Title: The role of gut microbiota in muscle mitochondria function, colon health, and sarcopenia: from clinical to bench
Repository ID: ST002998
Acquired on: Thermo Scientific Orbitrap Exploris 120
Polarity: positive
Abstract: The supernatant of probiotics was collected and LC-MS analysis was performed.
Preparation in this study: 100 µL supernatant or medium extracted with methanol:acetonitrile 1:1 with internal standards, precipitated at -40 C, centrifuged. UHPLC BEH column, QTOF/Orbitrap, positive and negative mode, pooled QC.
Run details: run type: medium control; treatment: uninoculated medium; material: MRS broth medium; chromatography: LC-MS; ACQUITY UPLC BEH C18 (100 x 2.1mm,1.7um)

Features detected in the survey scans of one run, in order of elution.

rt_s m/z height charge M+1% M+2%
260 782.4 7.0e6 1 18 -
260 380.2 7.0e6 1 16 -
260 562.3 5.2e6 1 26 8
260 272.2 4.3e6 - - -
260 851.9 3.3e6 1 34 21
260 544.3 2.4e6 - - -
260 851.4 2.2e6 - - -
260 620.3 2.0e6 - - -
260 843.4 1.6e6 1 32 22
260 309.2 1.5e6 - - -
260 620.8 1.4e6 - - -
260 843.9 1.0e6 - - -
260 406.2 7.2e5 - - -
260 455.7 6.2e5 - - -
260 348.1 5.8e5 - - -
261 407.0 7.2e6 - - -
261 524.8 4.6e6 1 19 -
261 289.1 3.3e6 - - -
261 299.7 3.2e6 - - -
261 275.0 3.2e6 - - -
261 438.2 2.4e6 - - -
261 525.3 2.3e6 - - -
261 256.0 2.0e6 - - -
261 932.5 1.8e6 1 53 18
261 813.4 1.5e6 1 48 18
261 263.1 1.3e6 - - -
261 736.3 1.2e6 1 33 -
261 374.2 1.2e6 - - -
261 530.3 1.1e6 1 29 -
261 274.0 1.1e6 - - -
261 842.9 1.1e6 - - -
261 409.0 9.7e5 - - -
261 475.2 7.6e5 - - -
261 483.2 7.5e5 - - -
261 872.4 7.3e5 1 39 -
261 245.1 6.5e5 - - -
261 316.1 6.1e5 - - -
261 165.1 6.0e5 - - -
262 234.1 4.3e6 - - -
262 456.2 2.9e6 1 12 -
262 452.2 1.9e6 - - -
262 282.1 1.7e6 - - -
262 220.1 1.7e6 1 12 12
262 473.2 1.4e6 - - -
262 513.3 1.3e6 - - -
262 466.7 1.3e6 - - -
262 505.0 1.3e6 - - -
262 488.7 1.2e6 - - -
262 456.7 1.1e6 - - -
262 516.3 1.0e6 - - -
262 148.1 1.0e6 - - -
262 985.5 9.7e5 - - -
262 748.4 9.2e5 1 47 -
262 192.1 9.0e5 - - -
262 331.0 8.9e5 - - -
262 513.8 8.7e5 - - -
262 985.0 8.6e5 1 63 -
262 178.1 8.4e5 - - -
262 237.6 7.2e5 - - -
262 473.7 6.2e5 - - -
262 516.8 6.0e5 - - -
262 587.3 5.9e5 - - -
262 294.2 7.5e6 - - -
262 259.1 7.5e6 1 11 -
262 247.1 6.2e6 1 9 -
262 276.1 3.9e6 - - -
262 662.8 3.2e6 1 29 -
262 280.1 3.1e6 1 14 -
262 252.1 2.7e6 1 10 -
262 328.1 2.6e6 - - -
262 638.3 2.5e6 - - -
262 243.1 2.4e6 - - -
262 663.3 2.1e6 - - -
262 235.1 2.0e6 - - -
262 262.1 1.7e6 - - -
262 310.1 1.4e6 1 15 -
262 411.0 1.2e6 - - -
262 994.4 1.2e6 1 47 -
262 709.9 1.0e6 - - -
262 210.1 9.8e5 - - -
262 268.1 9.7e5 - - -
262 710.4 8.3e5 - - -
262 250.1 7.3e5 - - -
262 467.2 6.2e5 - - -
262 354.0 6.0e5 - - -
263 361.2 7.3e6 1 13 8
263 293.1 2.2e6 - - -
263 408.2 1.9e6 1 18 -
263 638.8 1.7e6 - - -
263 319.2 1.7e6 - - -
263 682.8 1.4e6 1 19 -
263 629.8 1.2e6 - - -
263 320.1 1.2e6 - - -
263 414.9 9.5e5 - - -
263 275.2 9.3e5 - - -
263 589.3 8.6e5 1 31 -
263 752.9 8.5e5 1 65 -
263 264.1 6.2e5 - - -
264 385.2 4.6e6 - - -
264 432.7 2.6e6 - - -
264 204.1 2.2e6 1 9 -
264 769.4 2.1e6 1 47 -
264 682.3 2.0e6 - - -
264 629.3 2.0e6 - - -
264 385.7 1.3e6 - - -
264 219.1 1.0e6 - - -
264 789.3 1.0e6 1 42 -
264 477.7 9.0e5 - - -
264 538.8 8.4e5 - - -
264 457.7 7.3e5 - - -
264 602.8 6.0e5 1 27 -
264 678.3 5.9e5 - - -
264 954.4 5.6e6 1 46 -
264 404.2 1.9e6 - - -
264 538.3 1.3e6 1 17 -
264 932.9 9.7e5 1 39 -
264 533.3 8.9e5 - - -
264 440.2 7.6e5 - - -
264 765.4 7.2e5 1 49 -
264 301.1 6.0e5 - - -
264 347.2 5.7e5 - - -
264 765.9 5.3e5 - - -
265 342.2 4.4e6 - - -
265 478.3 3.0e6 1 12 -
265 466.2 2.6e6 - - -
265 295.2 1.5e6 - - -
265 478.8 1.4e6 - - -
265 448.2 1.4e6 1 19 -
265 358.7 1.1e6 1 28 -
265 674.8 8.8e5 1 31 -
265 359.2 8.6e5 - - -
265 545.3 7.9e5 - - -
265 710.9 6.7e5 1 45 -
265 545.8 6.5e5 - - -
266 394.2 7.4e6 1 15 -
266 534.3 2.5e6 1 19 -
266 329.2 2.0e6 1 16 -
266 509.2 2.0e6 1 21 -
266 349.1 2.0e6 - - -
266 491.2 1.3e6 - - -
266 630.1 1.0e6 - - -
266 440.2 9.3e5 - - -
266 635.8 8.4e5 1 42 -
266 636.3 6.5e5 - - -
266 701.8 5.7e5 - - -
266 306.1 5.4e5 - - -
266 732.8 2.2e6 - - -
266 791.4 1.7e6 1 15 -
266 662.3 1.7e6 - - -
266 733.3 1.4e6 - - -
266 508.3 1.2e6 - - -
266 716.4 1.1e6 1 34 -
266 796.8 9.9e5 1 37 -
266 333.2 9.4e5 - - -
266 657.8 8.9e5 - - -
266 596.8 8.4e5 - - -
266 534.8 7.4e5 - - -
266 419.2 6.8e5 - - -
266 658.3 6.6e5 - - -
266 508.8 6.2e5 - - -
266 701.3 6.1e5 - - -
266 427.2 6.1e5 - - -
266 797.3 6.0e5 - - -
266 562.8 5.7e5 - - -
266 741.3 5.4e5 - - -
267 639.8 6.1e6 1 14 -
267 790.9 2.4e6 1 35 -
267 355.2 1.5e6 - - -
267 424.2 1.5e6 1 42 -
267 666.8 1.2e6 1 37 -
267 667.3 1.1e6 - - -
267 767.4 8.4e5 - - -
267 689.3 7.1e5 - - -
267 437.7 6.3e5 - - -
267 383.2 5.9e5 - - -
267 767.9 5.6e5 - - -
267 940.4 5.4e5 - - -
268 631.8 6.3e6 - - -
268 838.9 2.9e6 1 57 -
268 249.1 2.8e6 - - -
268 335.2 2.8e6 - - -
268 471.2 2.4e6 1 13 -
268 839.4 2.0e6 1 34 -
268 702.3 1.2e6 - - -
268 605.8 1.1e6 1 28 -
268 394.7 1.1e6 - - -
268 471.7 1.0e6 - - -
268 606.3 8.3e5 - - -
268 756.4 8.1e5 1 51 -
268 756.9 7.4e5 - - -
268 795.9 6.7e5 - - -
268 355.7 6.5e5 - - -
268 249.6 6.2e5 - - -
268 523.2 8.5e6 1 23 9
268 277.7 5.4e6 - - -
268 277.1 2.4e6 - - -
268 594.3 1.9e6 1 47 -
268 610.3 1.9e6 1 32 -
268 646.3 1.6e6 1 41 -
268 610.8 1.4e6 - - -
268 377.1 1.2e6 - - -
268 278.2 1.2e6 - - -
268 706.3 1.2e6 1 31 -
268 735.4 1.2e6 - - -
268 847.9 1.2e6 - - -
268 646.8 1.1e6 - - -
268 265.1 9.8e5 - - -
268 735.9 9.1e5 - - -
268 657.3 8.6e5 - - -
268 710.3 8.0e5 - - -
268 483.2 7.4e5 1 48 -
268 705.8 7.0e5 - - -
268 439.2 7.0e5 - - -
268 848.4 6.1e5 - - -
268 576.3 5.8e5 - - -
268 515.2 5.5e5 - - -
269 602.3 3.3e6 1 30 -
269 586.3 3.0e6 1 25 -
269 293.6 1.8e6 - - -
269 495.2 1.3e6 1 24 24
269 759.4 1.3e6 - - -
269 537.3 1.1e6 - - -
269 619.8 1.1e6 1 33 -
269 620.3 9.1e5 1 32 -
269 205.1 9.0e5 - - -
269 682.8 7.8e5 - - -
269 537.8 6.4e5 - - -
269 883.4 6.1e5 1 46 -
269 874.4 5.6e5 1 50 -
269 291.2 5.5e5 - - -
270 628.3 4.4e6 1 22 -
270 550.8 2.4e6 - - -
270 638.3 2.2e6 - - -
270 402.2 1.8e6 - - -
270 422.7 1.6e6 - - -
270 551.3 1.4e6 - - -
270 527.8 1.4e6 - - -
270 670.1 9.5e5 1 30 -
270 585.8 9.3e5 - - -
270 695.3 8.5e5 1 45 -
270 528.3 7.9e5 1 24 -
270 830.4 7.8e5 - - -
270 719.9 7.3e5 - - -
270 879.9 6.4e5 - - -
270 463.2 6.0e5 - - -
270 366.2 3.8e6 1 14 -
270 764.9 3.4e6 1 15 -
270 712.8 2.8e6 1 19 -
270 521.8 2.6e6 1 23 -
270 846.9 1.7e6 - - -
270 847.4 1.6e6 - - -
270 522.3 1.5e6 - - -
270 931.4 1.4e6 - - -
270 361.7 1.2e6 - - -
270 719.4 1.1e6 - - -
270 648.3 8.9e5 1 37 -
270 437.2 8.4e5 - - -
270 675.3 8.0e5 - - -
270 273.1 7.8e5 - - -
270 855.4 7.4e5 - - -
270 855.9 7.2e5 - - -
270 1122.5 6.9e5 - - -
270 402.7 6.7e5 - - -
270 420.2 6.2e5 - - -
270 467.2 6.2e5 - - -
270 690.3 6.0e5 - - -
271 764.4 4.1e6 1 38 -
271 712.3 4.0e6 1 40 8
271 390.7 3.7e6 - - -
271 396.2 2.3e6 1 13 -
271 588.3 2.3e6 1 31 -
271 574.3 2.2e6 1 27 -
271 798.9 1.5e6 1 46 -
271 438.2 1.5e6 - - -
271 799.4 1.4e6 - - -
271 451.2 1.2e6 1 47 -
271 618.3 1.1e6 - - -
271 674.8 7.8e5 - - -
271 347.2 6.6e5 - - -
271 629.8 6.5e5 - - -
272 549.8 6.9e6 - - -
272 803.4 4.3e6 1 38 14
272 550.3 4.0e6 - - -
272 279.1 2.1e6 - - -
272 624.3 1.8e6 1 32 23
272 444.2 1.8e6 1 19 29
272 559.3 1.1e6 - - -
272 743.9 9.0e5 1 31 -
272 441.7 8.0e5 - - -
272 744.3 7.8e5 - - -
272 509.2 6.8e5 - - -
272 686.3 6.4e5 - - -
272 779.4 6.0e5 - - -
272 678.3 5.3e5 - - -
272 391.7 4.0e6 - - -
272 244.2 3.1e6 1 12 -
272 728.3 2.7e6 1 44 11
272 542.3 2.3e6 1 27 -
272 728.8 2.1e6 1 22 -
272 668.8 1.6e6 - - -
272 781.4 1.5e6 1 39 -
272 465.2 1.4e6 - - -
272 844.4 1.4e6 - - -
272 626.8 1.2e6 - - -
272 627.3 9.2e5 - - -
272 301.2 9.2e5 - - -
272 941.5 8.6e5 1 28 -
272 872.4 7.9e5 - - -
272 941.0 7.5e5 1 55 -
272 669.1 6.6e5 - - -
272 559.8 6.2e5 - - -
272 625.8 5.9e5 - - -
272 887.9 5.9e5 1 44 -
272 572.3 5.5e5 1 41 -
272 888.4 5.4e5 1 31 -
272 665.8 5.4e5 - - -
273 658.8 5.5e6 1 32 -
273 659.3 3.3e6 - - -
273 759.9 1.8e6 1 41 -
273 816.4 1.2e6 1 41 25
273 760.4 1.2e6 1 29 -
273 638.8 1.1e6 - - -
273 871.9 7.5e5 1 49 -
273 700.8 6.3e5 1 41 -
273 510.9 5.7e5 - - -
273 701.3 5.3e5 - - -
274 507.0 3.1e6 - - -
274 790.4 1.7e6 1 36 -
274 526.3 1.4e6 1 26 -
274 447.0 1.3e6 - - -
274 438.7 1.3e6 - - -
274 605.0 1.0e6 - - -
274 718.3 9.2e5 - - -
274 431.0 7.8e5 - - -
274 290.1 7.8e5 - - -
274 817.0 7.5e5 1 37 -
274 140.0 7.1e5 - - -
274 591.3 6.2e5 - - -
274 499.7 3.1e6 1 16 -
274 476.2 2.1e6 - - -
274 423.2 1.9e6 - - -
274 500.2 1.3e6 - - -
274 691.3 1.0e6 - - -
274 285.7 8.5e5 - - -
274 831.4 8.3e5 1 59 -
274 691.8 6.8e5 - - -
274 422.2 6.0e5 - - -
275 533.3 8.1e6 - - -
275 634.8 8.0e6 1 8 -
275 184.1 4.8e6 - - -
275 783.4 3.5e6 1 41 10
275 392.2 3.5e6 - - -
275 630.8 3.0e6 - - -
275 436.2 2.3e6 - - -
275 498.7 2.1e6 - - -
275 631.3 2.1e6 - - -
275 314.7 2.0e6 - - -
275 614.3 2.0e6 1 20 -
275 499.2 1.6e6 - - -
275 392.7 1.5e6 - - -
275 845.4 1.2e6 1 39 -
275 570.3 1.1e6 1 29 -
275 845.9 9.3e5 - - -
275 436.7 8.1e5 - - -
275 816.9 7.6e5 1 36 -
275 558.8 6.9e5 - - -
275 809.4 6.5e5 1 72 -
276 903.4 7.7e6 1 51 6
276 903.9 6.9e6 1 25 -
276 427.2 3.4e6 - - -
276 613.8 3.1e6 1 27 -
276 669.3 1.6e6 - - -
276 628.3 1.6e6 - - -
276 547.8 1.2e6 - - -
276 669.8 1.2e6 - - -
276 914.4 1.1e6 1 61 -
276 448.2 1.1e6 1 27 -
276 750.3 1.1e6 - - -
276 306.2 1.0e6 - - -
276 806.4 1.0e6 1 42 -
276 852.4 9.8e5 - - -
276 315.7 9.8e5 - - -
276 824.4 8.3e5 1 63 -
276 548.3 8.2e5 - - -
276 540.8 7.9e5 - - -
276 824.9 7.6e5 1 24 -
276 736.3 7.3e5 - - -
276 645.3 6.1e5 - - -
276 749.8 5.8e5 1 56 -
276 755.9 5.5e5 - - -
276 453.2 5.4e5 - - -
276 532.3 3.0e6 - - -
276 914.9 9.6e5 - - -
276 505.7 7.2e5 - - -
276 821.9 6.3e5 1 34 -
276 869.9 6.3e5 - - -
276 672.3 6.0e5 - - -
276 870.4 5.4e5 - - -
276 492.2 5.4e5 - - -
277 419.2 5.1e6 - - -
